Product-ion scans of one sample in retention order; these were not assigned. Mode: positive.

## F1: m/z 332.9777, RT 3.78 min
138.132 384
144.094 259
149.965 432
153.082 509
211.158 317
227.109 183
233.068 423
237.099 423
237.970 48
254.981 307
270.019 298
283.353 48
300.080 154
309.002 423
330.217 346
331.208 999

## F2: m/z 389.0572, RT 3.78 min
116.070 59
119.060 133
121.076 180
147.056 999
148.059 125
175.050 385
178.121 62
205.132 121
218.129 53
246.124 656
247.127 103

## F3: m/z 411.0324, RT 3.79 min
105.071 145
130.145 166
138.054 645
147.057 375
148.056 142
167.808 145
205.014 142
211.074 142
246.120 324
263.099 200
268.104 400
292.033 148
292.090 154
313.000 166
314.111 999
315.122 363
332.125 173
383.159 245

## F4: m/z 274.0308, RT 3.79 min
97.904 400
103.054 303
115.142 379
119.059 551
121.073 296
137.069 282
139.043 317
146.956 262
147.055 999
148.060 303
171.088 269
177.054 372
200.060 393
201.117 351
205.124 289
213.039 282
225.062 289
229.144 234

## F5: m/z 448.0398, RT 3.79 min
112.998 999
121.073 745
175.052 508
177.115 809
189.095 714
202.857 508
224.170 555
237.026 809
266.122 634
267.042 745
276.107 714
277.942 840
301.983 809
313.130 587
320.064 571
359.244 714
384.194 460
434.141 729

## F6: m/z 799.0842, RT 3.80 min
138.053 180
139.062 68
268.104 85
285.078 91
285.088 79
314.112 269
315.113 100
411.163 999
411.495 68
412.163 77
413.162 75
433.138 100
435.082 68
445.138 92
468.057 80
512.899 72
555.121 84
691.147 75

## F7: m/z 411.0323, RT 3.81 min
95.086 133
121.073 145
138.051 741
140.835 156
147.056 321
149.067 204
169.032 133
187.020 173
188.996 142
214.896 136
215.044 372
246.125 417
247.126 159
268.100 309
269.108 139
314.109 999
315.115 145
374.141 236

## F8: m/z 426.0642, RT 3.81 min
103.054 218
120.081 140
121.063 194
136.076 999
137.076 121
148.078 104
149.043 81
171.073 152
190.084 196
191.088 103
218.080 174
223.164 87
260.047 87
261.121 385
262.129 188
276.064 93
289.120 115
294.076 84

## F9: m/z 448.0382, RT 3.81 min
147.057 844
156.140 620
163.016 586
168.115 999
187.018 672
213.117 827
218.088 603
241.084 569
246.119 655
276.947 913
290.992 655
298.162 792
333.105 586
347.048 620
353.110 620
360.989 827
431.135 775
445.287 913

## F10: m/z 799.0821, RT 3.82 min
138.052 133
246.131 120
259.809 66
263.103 81
268.103 76
274.119 84
296.095 63
314.109 410
383.165 63
409.007 72
411.161 999
411.224 64
412.167 288
413.166 102
445.144 73
448.181 108
470.942 92
686.680 64

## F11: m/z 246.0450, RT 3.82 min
103.054 367
107.063 477
118.860 348
119.059 999
124.005 403
132.044 367
147.055 917
174.074 358
180.104 403
186.028 394
188.029 376
200.945 394
211.001 431
216.031 559
219.006 385
221.028 339
234.044 477
238.010 348

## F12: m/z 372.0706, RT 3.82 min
97.882 532
120.081 999
121.062 467
121.088 500
131.071 543
132.078 500
134.059 434
147.064 445
148.070 597
158.061 434
160.071 630
162.120 489
185.055 434
189.106 413
191.114 793
211.143 413
293.053 445
302.093 413

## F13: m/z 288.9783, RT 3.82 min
106.109 381
107.053 423
114.848 406
121.072 356
135.038 440
138.970 347
141.071 440
145.013 339
149.025 457
153.017 635
167.040 330
169.063 406
177.987 339
196.093 457
213.053 339
215.067 999
225.059 423
273.043 372

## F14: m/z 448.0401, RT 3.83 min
119.060 725
121.077 842
151.044 823
158.033 999
229.101 842
240.096 705
246.119 725
258.095 686
261.995 783
265.136 803
267.168 882
283.095 921
297.166 745
310.094 705
311.101 529
341.232 725
383.141 725
402.025 803

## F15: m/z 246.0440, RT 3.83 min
98.857 363
119.060 652
120.050 429
120.142 454
131.064 371
146.064 347
147.055 999
148.053 347
155.053 388
172.037 355
174.066 363
184.997 347
188.034 405
193.030 355
203.018 520
221.013 429
237.041 421
241.061 380

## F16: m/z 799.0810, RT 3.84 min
138.051 103
263.100 122
268.102 61
274.112 94
293.080 55
314.111 212
315.111 97
381.289 65
398.338 69
411.161 999
412.023 55
412.171 179
427.143 78
433.151 87
448.184 56
502.124 78
585.807 58
651.205 57

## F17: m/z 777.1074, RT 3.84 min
116.072 243
121.076 241
147.057 162
175.046 187
241.120 294
245.760 151
246.122 999
247.016 126
247.123 453
274.117 431
279.064 123
389.175 218
392.205 123
433.131 129
449.193 207
455.126 129
561.606 143
606.062 148

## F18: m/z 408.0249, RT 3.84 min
138.054 687
147.057 808
151.074 369
177.059 404
179.072 361
189.059 361
193.028 361
215.045 496
223.040 545
228.083 404
246.121 772
272.244 397
283.062 404
302.069 376
314.110 999
320.091 460
339.221 369
351.675 411

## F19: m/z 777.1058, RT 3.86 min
116.071 135
121.078 55
147.055 101
175.046 113
195.112 56
218.128 57
241.117 79
246.123 999
247.122 170
274.118 463
275.123 92
353.095 43
389.175 81
448.205 41

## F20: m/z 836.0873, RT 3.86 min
139.059 72
312.859 62
314.113 135
323.874 64
369.302 77
397.802 57
411.163 666
412.166 158
433.144 78
448.182 999
449.110 63
449.188 319
450.196 137
451.200 73
465.116 76
467.119 74
640.216 62
784.144 59

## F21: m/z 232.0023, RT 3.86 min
116.073 323
119.060 509
121.996 279
124.029 410
136.007 465
147.054 602
154.026 285
156.140 310
157.008 310
172.026 285
172.996 329
174.045 292
175.018 279
185.001 763
203.010 999
205.030 453
211.021 298
223.037 726

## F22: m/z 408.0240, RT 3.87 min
116.072 216
119.061 314
121.079 207
138.053 403
147.056 999
148.063 225
149.071 209
171.054 227
172.026 205
215.039 256
246.122 917
247.125 351
255.098 245
268.107 351
314.110 955
320.092 211
383.136 207
399.131 327

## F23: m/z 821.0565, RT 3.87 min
147.125 50
160.041 51
176.065 50
247.127 56
285.083 359
287.088 74
341.089 49
411.163 143
412.178 96
429.116 50
432.338 55
433.144 999
434.149 255
435.108 51
435.155 55
443.131 50
446.131 90
448.180 126

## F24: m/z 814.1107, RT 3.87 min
116.070 160
138.092 133
220.014 79
241.114 160
246.122 999
247.125 110
248.130 103
261.119 132
274.114 349
275.118 168
383.141 106
412.170 83
427.129 373
428.138 77
433.168 104
436.129 99
445.137 308
446.143 114

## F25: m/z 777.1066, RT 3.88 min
116.069 91
121.072 57
147.060 68
175.050 62
246.123 999
247.127 179
274.117 407
275.122 140

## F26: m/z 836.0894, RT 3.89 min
138.054 84
172.138 49
222.929 43
263.108 44
268.098 84
314.112 108
315.111 44
343.759 48
411.162 497
412.165 163
427.109 93
433.145 124
436.157 49
448.183 999
449.123 62
449.184 339
450.186 50
565.395 47

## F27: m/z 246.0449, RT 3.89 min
98.040 188
105.056 141
119.060 669
121.075 148
122.926 168
133.052 145
147.031 158
147.056 999
148.060 141
159.013 168
170.061 195
180.099 185
185.006 172
193.026 148
201.080 155
219.003 155
223.045 158
235.062 151

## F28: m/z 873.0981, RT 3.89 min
448.183 999
449.185 234
450.190 100

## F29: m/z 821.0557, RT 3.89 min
137.982 100
138.051 82
160.036 106
172.034 76
248.141 78
274.086 73
281.747 73
301.042 97
332.114 86
360.070 93
394.167 73
433.146 999
434.147 223
436.178 86
449.113 84
455.121 76
632.739 76
651.083 93

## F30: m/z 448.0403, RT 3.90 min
126.021 796
136.077 762
136.992 813
137.989 830
145.010 745
169.068 728
179.003 847
193.065 830
201.063 762
202.950 999
290.996 914
291.074 779
292.046 931
321.169 813
345.030 813
365.107 796
376.068 762
415.103 779

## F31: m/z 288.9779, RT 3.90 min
107.047 328
115.053 218
121.026 223
141.070 348
145.061 251
145.951 151
147.049 264
149.022 592
151.057 146
153.018 909
169.063 343
197.062 312
203.072 151
215.067 999
216.072 228
243.067 197
257.045 138
271.067 146

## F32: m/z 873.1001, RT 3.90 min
117.966 40
245.854 40
285.085 40
306.102 44
325.941 46
351.884 44
426.712 55
433.150 49
446.687 44
448.181 999
449.096 46
449.182 288
449.245 41
450.183 123
586.077 60
810.325 42

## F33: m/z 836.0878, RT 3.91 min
103.052 134
117.143 142
138.056 152
241.115 131
266.775 144
283.107 174
314.115 182
315.116 131
408.126 128
411.161 532
412.161 147
427.135 158
448.184 999
449.183 305
450.119 152
450.182 131
531.573 158
598.272 142

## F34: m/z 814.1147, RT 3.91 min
116.069 130
175.050 241
180.944 135
246.123 999
247.126 211
261.127 135
274.117 567
275.119 223
306.145 228
385.045 148
401.160 151
433.149 141
448.181 156
449.191 115
449.223 130
464.158 188
527.145 173
561.083 115

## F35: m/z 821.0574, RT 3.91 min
160.029 353
271.096 353
350.683 386
391.028 386
433.142 999
434.137 369
435.136 378
436.170 319
440.049 428
448.179 604
449.193 369
480.117 378
526.606 411
547.066 353
572.040 361
580.190 428
622.518 437
634.633 336

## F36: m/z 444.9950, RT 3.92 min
121.062 691
127.062 749
136.078 764
137.991 764
142.101 617
174.100 646
189.048 646
191.092 661
207.007 676
218.085 999
221.961 735
272.047 602
282.048 602
283.075 764
317.069 588
319.061 617
329.128 602
362.079 646

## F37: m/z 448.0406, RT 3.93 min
129.074 393
136.080 515
160.090 999
192.068 373
198.972 434
221.911 545
222.071 384
233.044 434
233.077 384
236.119 495
283.099 767
283.125 646
300.055 454
300.959 384
313.123 393
327.010 474
382.047 404
430.164 414

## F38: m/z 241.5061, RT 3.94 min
99.039 586
106.107 533
115.021 693
121.066 639
121.087 746
125.011 746
130.070 599
137.027 706
149.072 599
151.044 546
168.045 999
173.974 533
185.000 693
191.015 559
191.872 693
203.012 626
205.019 506
238.981 653

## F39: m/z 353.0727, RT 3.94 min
115.061 259
137.055 229
143.126 343
143.991 397
144.078 999
145.084 319
149.138 265
158.094 223
171.087 247
171.116 247
178.101 283
181.075 253
211.146 271
215.907 295
221.025 235
224.107 271
251.103 265
252.173 259

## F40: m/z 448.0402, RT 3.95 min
123.080 440
128.029 547
136.074 571
137.058 500
157.054 583
164.052 559
209.026 690
227.030 583
239.080 511
240.088 726
241.010 488
253.259 500
258.103 726
264.129 500
265.150 702
365.100 464
430.181 690
434.132 999

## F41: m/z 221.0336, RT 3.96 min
96.941 823
108.016 568
115.010 783
129.019 999
140.038 744
153.057 803
156.036 411
157.052 685
158.051 666
158.109 744
175.065 920
185.117 881
189.081 607
194.090 764
205.071 823
206.052 823
212.093 842
217.871 627

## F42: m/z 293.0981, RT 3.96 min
96.998 472
103.056 593
112.991 615
140.033 516
140.104 659
141.026 472
146.033 714
156.138 527
159.039 483
171.071 494
174.145 746
184.109 604
193.931 560
212.092 911
213.103 483
219.009 560
230.108 999
248.115 483

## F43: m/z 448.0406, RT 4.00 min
120.083 432
121.063 442
126.050 264
128.072 274
136.077 663
137.079 370
160.089 394
171.075 264
191.059 274
209.022 442
211.065 278
261.127 336
283.111 615
299.070 523
354.170 288
430.170 336
434.131 999
435.142 322

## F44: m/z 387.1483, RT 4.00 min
114.058 108
117.064 114
119.060 103
133.919 111
136.069 116
147.055 116
164.004 100
175.049 111
178.121 489
179.075 140
190.087 114
205.039 108
205.130 999
206.133 159
243.107 108
244.994 100
246.122 238
363.197 100

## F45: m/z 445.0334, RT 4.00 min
103.054 296
121.068 500
122.058 261
136.075 999
139.100 270
149.041 380
170.009 239
209.022 376
243.038 243
246.042 248
261.123 513
288.130 256
289.133 367
297.743 248
299.076 261
430.192 265
434.132 875
435.141 274

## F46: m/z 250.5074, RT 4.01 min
103.056 653
103.075 483
110.007 379
110.975 999
128.990 459
130.086 475
137.028 443
146.021 403
148.010 604
155.039 395
164.047 822
168.045 508
173.056 435
187.034 411
209.024 419
211.036 419
218.047 419
220.041 395

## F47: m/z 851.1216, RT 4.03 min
112.096 275
122.074 298
136.074 520
137.081 275
138.092 590
209.124 280
218.077 275
261.125 707
288.141 257
289.116 502
393.362 286
397.974 339
408.192 999
409.201 269
426.200 549
430.174 356
448.183 497
805.608 345

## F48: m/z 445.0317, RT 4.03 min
121.065 503
125.071 451
126.059 353
136.076 999
179.064 383
209.031 368
218.081 353
230.025 406
261.122 398
282.045 466
283.109 668
289.120 353
311.084 353
313.074 383
344.100 383
359.229 383
362.106 368
434.138 360

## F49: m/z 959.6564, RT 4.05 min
325.956 384
448.188 999
449.190 557
464.147 288
468.932 346
492.503 346
516.100 384
522.941 384
608.732 355
658.081 355
661.824 490
707.759 336
711.741 355
713.728 298
731.604 336
748.039 336
750.686 288
923.838 298

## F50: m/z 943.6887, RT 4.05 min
107.967 241
158.963 248
162.991 299
176.065 299
198.969 284
204.058 401
337.113 328
363.945 292
397.827 241
448.184 999
449.190 292
498.093 394
523.078 233
723.915 299
774.606 248
787.974 277
788.030 241
905.061 328

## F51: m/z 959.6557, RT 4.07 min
200.029 596
239.163 596
289.972 528
297.105 394
343.030 365
420.964 365
448.182 999
448.283 423
449.186 807
488.087 355
503.848 432
556.886 375
580.823 403
583.109 346
654.700 365
728.017 336
728.071 423
818.944 394

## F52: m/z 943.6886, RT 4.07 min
132.989 305
176.974 339
299.873 355
319.015 388
331.024 289
373.999 305
424.475 380
437.048 421
448.187 999
449.175 289
553.861 371
663.622 380
673.849 339
712.633 289
742.128 272
743.782 314
835.452 289
898.963 281

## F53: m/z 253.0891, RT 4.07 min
103.056 390
105.070 999
106.076 249
118.975 199
128.963 138
136.004 153
137.987 203
138.076 153
146.036 195
146.055 161
151.108 145
177.051 214
193.920 142
197.079 172
206.067 145
209.023 157
234.947 210
244.029 165

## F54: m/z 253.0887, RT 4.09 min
103.054 405
104.928 126
105.028 94
105.070 999
106.073 112
107.079 91
128.002 73
128.027 173
135.084 95
136.073 73
137.994 87
142.039 91
146.033 79
146.077 79
149.108 90
155.041 120
169.058 76
177.022 93

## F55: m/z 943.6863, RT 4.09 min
107.967 626
142.023 305
203.052 322
269.947 322
325.995 474
356.811 322
368.951 296
407.130 271
448.180 999
449.179 305
468.927 457
489.935 356
533.163 313
603.195 322
675.787 330
698.065 313
800.971 322
907.492 415

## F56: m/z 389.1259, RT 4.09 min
119.060 433
124.001 289
145.102 433
147.052 614
178.125 433
200.922 337
201.982 470
205.128 999
208.114 542
218.012 325
231.115 433
234.041 349
234.803 518
244.984 385
269.101 301
302.017 626
322.133 554
371.125 457

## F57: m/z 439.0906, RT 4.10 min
121.064 287
122.058 294
137.016 318
158.059 294
160.074 503
167.092 441
189.106 364
197.792 302
216.056 294
217.097 798
235.113 403
239.086 356
288.174 999
289.169 325
289.193 410
375.926 325
404.980 302
417.943 341

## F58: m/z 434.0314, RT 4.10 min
99.069 752
179.963 486
202.925 380
225.089 433
233.068 469
239.069 380
240.035 380
252.072 469
254.038 442
254.165 362
278.038 354
281.078 999
282.084 371
308.095 601
308.960 416
310.080 380
366.132 672
431.267 380

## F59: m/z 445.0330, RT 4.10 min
136.074 705
157.077 490
163.075 783
171.077 823
187.078 509
189.980 979
227.178 744
281.945 685
282.082 588
290.843 862
304.895 568
311.102 490
318.215 588
323.220 548
324.111 999
327.099 862
359.025 490
436.279 646

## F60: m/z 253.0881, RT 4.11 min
100.010 184
103.055 662
105.070 999
106.075 259
115.027 213
117.072 135
120.083 138
128.988 131
137.970 174
145.997 227
149.109 128
158.106 135
165.071 152
180.000 128
191.013 170
198.932 166
227.033 145
234.953 145

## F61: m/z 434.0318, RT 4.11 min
99.068 928
119.077 264
224.984 342
227.069 303
227.091 277
228.082 316
236.126 284
252.894 322
253.160 258
254.159 264
265.013 258
281.079 999
282.079 258
308.092 264
309.081 354
365.891 258
366.132 677
431.226 277

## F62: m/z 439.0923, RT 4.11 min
146.057 217
160.080 461
188.829 261
189.106 510
190.194 282
217.066 304
217.097 999
218.104 228
225.035 255
228.133 223
235.105 266
236.104 212
243.923 375
261.120 228
288.169 413
290.182 304
305.044 310
348.091 239

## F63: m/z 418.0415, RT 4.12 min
105.032 317
112.078 349
113.081 999
148.985 226
149.019 247
160.112 258
161.058 215
178.077 204
203.944 290
224.924 231
239.068 199
263.001 322
264.945 204
265.088 908
297.132 220
332.122 226
350.137 306
351.140 430

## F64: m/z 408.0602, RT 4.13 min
95.092 78
172.084 80
172.959 72
189.130 84
203.066 73
213.091 158
238.981 82
241.086 999
242.088 190
243.110 85
251.008 80
255.104 266
280.100 93
282.111 150
283.093 285
340.157 470
341.156 84
348.882 81

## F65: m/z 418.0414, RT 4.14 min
100.992 263
102.915 236
112.074 379
113.084 999
114.088 423
115.008 225
183.043 269
192.131 302
193.095 230
251.053 247
256.222 241
261.947 258
265.084 895
265.129 247
265.181 313
276.117 252
293.079 241
350.140 746

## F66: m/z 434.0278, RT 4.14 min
99.065 362
105.066 314
142.108 210
181.938 427
227.066 234
253.173 330
265.094 314
268.077 274
277.949 403
281.078 588
306.039 282
307.234 274
309.104 298
312.374 362
366.135 999
367.133 282
370.164 226
383.753 556

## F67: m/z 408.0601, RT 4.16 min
140.988 122
182.073 242
213.092 314
218.094 122
227.103 117
241.085 999
242.091 197
255.101 242
255.126 120
256.098 122
270.923 131
282.111 392
283.096 235
283.997 117
284.101 171
340.155 750
341.156 185
359.233 117

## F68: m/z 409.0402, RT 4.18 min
127.889 234
136.095 337
148.061 228
155.073 280
170.090 217
214.955 234
217.871 183
234.901 280
241.087 999
242.091 240
250.035 228
263.922 337
282.108 428
284.111 263
323.225 188
340.157 200
353.129 217
365.169 217

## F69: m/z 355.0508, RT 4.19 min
103.052 396
105.032 270
108.060 317
121.051 301
122.071 412
136.075 999
137.077 293
145.015 365
175.912 285
177.902 309
211.109 285
213.074 222
222.169 222
225.107 238
242.127 301
243.986 484
245.069 349
282.132 325

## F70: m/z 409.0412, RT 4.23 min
149.024 452
149.069 999
167.051 389
183.045 494
213.016 421
213.193 473
222.081 726
224.072 526
231.083 473
231.110 410
232.106 410
239.933 473
260.147 421
325.177 400
327.038 421
331.060 558
335.890 494
373.195 421

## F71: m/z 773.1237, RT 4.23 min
112.080 113
115.008 97
127.087 115
141.104 103
231.104 169
244.104 90
259.098 181
299.061 92
315.178 90
342.166 372
343.169 177
350.889 90
387.189 999
388.197 251
389.197 96
409.170 201
431.181 94
439.832 96

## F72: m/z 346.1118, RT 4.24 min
98.988 307
102.053 238
142.090 323
158.114 338
166.953 300
169.994 300
174.074 384
230.131 999
231.100 230
231.152 315
231.924 292
250.064 522
337.048 277

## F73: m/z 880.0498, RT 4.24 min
107.971 112
201.219 121
280.893 105
288.868 92
293.040 115
387.177 110
405.013 103
409.171 999
410.175 378
411.196 99
457.121 103
490.121 101
494.138 156
497.219 133
497.294 94
550.242 92
681.081 96
727.185 94

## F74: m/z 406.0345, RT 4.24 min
108.997 640
112.076 456
127.080 475
138.020 466
165.033 543
183.055 446
186.037 485
203.082 446
210.063 601
219.053 437
222.078 999
241.078 437
259.095 805
260.092 456
268.038 514
288.128 504
342.153 524
371.169 456

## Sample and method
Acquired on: maXis
Study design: Spectral library of NIH Natural Product Library compounds, each acquired as a single pure compound at 10 µM in methanol by LC-MS/MS. There is no biological comparison; the runs serve as reference spectra.
Run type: standard
Material: natural product library compound MLS000563519
Method: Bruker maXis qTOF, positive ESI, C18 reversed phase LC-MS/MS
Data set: NIH Natural Products Library
Accession: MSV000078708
